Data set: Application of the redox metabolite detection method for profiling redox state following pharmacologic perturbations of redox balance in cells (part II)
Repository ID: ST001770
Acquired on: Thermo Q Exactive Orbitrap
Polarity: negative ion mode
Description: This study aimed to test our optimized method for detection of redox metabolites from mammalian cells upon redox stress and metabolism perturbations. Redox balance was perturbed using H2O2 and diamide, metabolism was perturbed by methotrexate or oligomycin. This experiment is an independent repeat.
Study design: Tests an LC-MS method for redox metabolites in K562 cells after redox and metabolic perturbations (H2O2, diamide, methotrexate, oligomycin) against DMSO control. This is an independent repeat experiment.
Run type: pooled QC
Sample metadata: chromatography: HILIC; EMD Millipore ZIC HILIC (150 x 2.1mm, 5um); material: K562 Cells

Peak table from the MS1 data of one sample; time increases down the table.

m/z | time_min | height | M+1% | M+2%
419.069 | 10.43 | 5.3e5 | 15 | -
347.041 | 10.43 | 3.8e5 | 11 | -
213.982 | 10.43 | 2.2e5 | - | -
343.029 | 10.43 | 2.0e5 | 17 | -
76.970 | 10.43 | 1.8e5 | - | -
439.050 | 10.43 | 1.8e5 | 26 | 42
239.017 | 10.43 | 1.7e5 | 11 | -
130.999 | 10.43 | 1.7e5 | - | -
251.018 | 10.43 | 6.7e4 | - | -
231.000 | 10.43 | 6.5e4 | - | -
359.024 | 10.43 | 5.8e4 | - | -
421.040 | 10.45 | 5.4e5 | 14 | 45
281.028 | 10.45 | 1.2e5 | - | -
233.078 | 10.45 | 7.5e4 | - | -
99.009 | 10.46 | 9.7e5 | - | -
152.981 | 10.46 | 3.2e5 | - | -
405.030 | 10.46 | 2.7e5 | - | -
231.028 | 10.46 | 2.4e5 | - | -
90.971 | 10.46 | 2.1e5 | - | -
105.038 | 10.46 | 1.3e5 | - | -
213.002 | 10.46 | 1.2e5 | - | -
191.011 | 10.46 | 9.0e4 | - | -
95.980 | 10.46 | 8.9e4 | - | -
166.996 | 10.46 | 8.9e4 | - | -
311.982 | 10.46 | 8.8e4 | - | -
295.071 | 10.46 | 8.6e4 | - | -
260.089 | 10.46 | 8.5e4 | - | -
361.039 | 10.46 | 7.7e4 | - | -
425.004 | 10.48 | 2.1e5 | - | -
295.886 | 10.48 | 1.8e5 | - | -
140.012 | 10.50 | 3.0e5 | - | -
504.010 | 10.50 | 2.0e5 | 25 | -
297.883 | 10.50 | 1.7e5 | - | -
228.997 | 10.50 | 1.5e5 | - | -
380.048 | 10.50 | 1.4e5 | - | -
235.122 | 10.50 | 1.3e5 | - | -
511.963 | 10.50 | 1.1e5 | 21 | -
197.977 | 10.50 | 8.3e4 | - | -
302.052 | 10.50 | 7.0e4 | - | -
100.040 | 10.50 | 6.9e4 | - | -
399.043 | 10.52 | 7.3e4 | - | -
437.034 | 10.54 | 1.7e5 | - | -
248.978 | 10.54 | 1.3e5 | - | -
310.979 | 10.54 | 1.2e5 | - | -
230.968 | 10.54 | 1.1e5 | - | -
348.972 | 10.54 | 7.8e4 | - | -
266.088 | 10.54 | 6.0e4 | - | -
409.044 | 10.56 | 7.2e5 | 13 | 5
391.033 | 10.56 | 4.6e5 | 18 | -
425.039 | 10.56 | 4.2e5 | 14 | -
427.054 | 10.56 | 2.2e5 | 17 | -
408.048 | 10.56 | 1.5e5 | - | -
390.037 | 10.56 | 1.0e5 | - | -
424.042 | 10.56 | 1.0e5 | - | -
326.974 | 10.56 | 8.0e4 | - | -
440.999 | 10.56 | 5.9e4 | - | -
426.058 | 10.56 | 5.9e4 | - | -
407.028 | 10.57 | 6.2e5 | 13 | -
423.023 | 10.57 | 2.9e5 | - | -
453.994 | 10.57 | 2.5e5 | 9 | -
135.971 | 10.57 | 2.3e5 | - | -
303.049 | 10.57 | 1.9e5 | 10 | -
239.035 | 10.57 | 1.8e5 | - | -
406.032 | 10.57 | 1.8e5 | - | -
84.009 | 10.57 | 1.7e5 | - | -
279.940 | 10.57 | 1.6e5 | - | -
446.948 | 10.57 | 8.7e4 | - | -
520.965 | 10.57 | 8.2e4 | - | -
116.983 | 10.57 | 7.8e4 | - | -
263.097 | 10.57 | 7.6e4 | - | -
459.906 | 10.57 | 7.0e4 | - | -
422.027 | 10.57 | 6.9e4 | - | -
245.007 | 10.57 | 6.7e4 | - | -
489.042 | 10.57 | 6.3e4 | - | -
259.094 | 10.57 | 6.1e4 | - | -
201.052 | 10.57 | 5.9e4 | - | -
405.983 | 10.59 | 1.3e5 | - | -
578.961 | 10.59 | 9.2e4 | 24 | -
288.997 | 10.61 | 9.7e5 | 7 | -
133.014 | 10.61 | 5.6e5 | - | -
174.947 | 10.61 | 3.0e5 | - | -
103.004 | 10.61 | 2.3e5 | - | -
409.960 | 10.61 | 2.0e5 | - | -
475.990 | 10.61 | 1.9e5 | - | -
489.994 | 10.61 | 1.7e5 | 7 | -
402.996 | 10.61 | 1.5e5 | - | -
136.950 | 10.61 | 1.5e5 | - | -
308.005 | 10.61 | 1.3e5 | - | -
154.981 | 10.61 | 8.4e4 | - | -
448.912 | 10.61 | 8.2e4 | - | -
473.081 | 10.61 | 7.9e4 | 9 | -
378.013 | 10.61 | 7.6e4 | - | -
219.063 | 10.61 | 7.3e4 | - | -
525.943 | 10.61 | 6.8e4 | - | -
424.967 | 10.61 | 6.8e4 | - | -
374.997 | 10.61 | 6.1e4 | - | -
343.949 | 10.64 | 7.8e5 | 8 | 6
488.878 | 10.64 | 3.1e5 | - | -
118.952 | 10.64 | 2.5e5 | - | -
261.027 | 10.64 | 1.5e5 | - | -
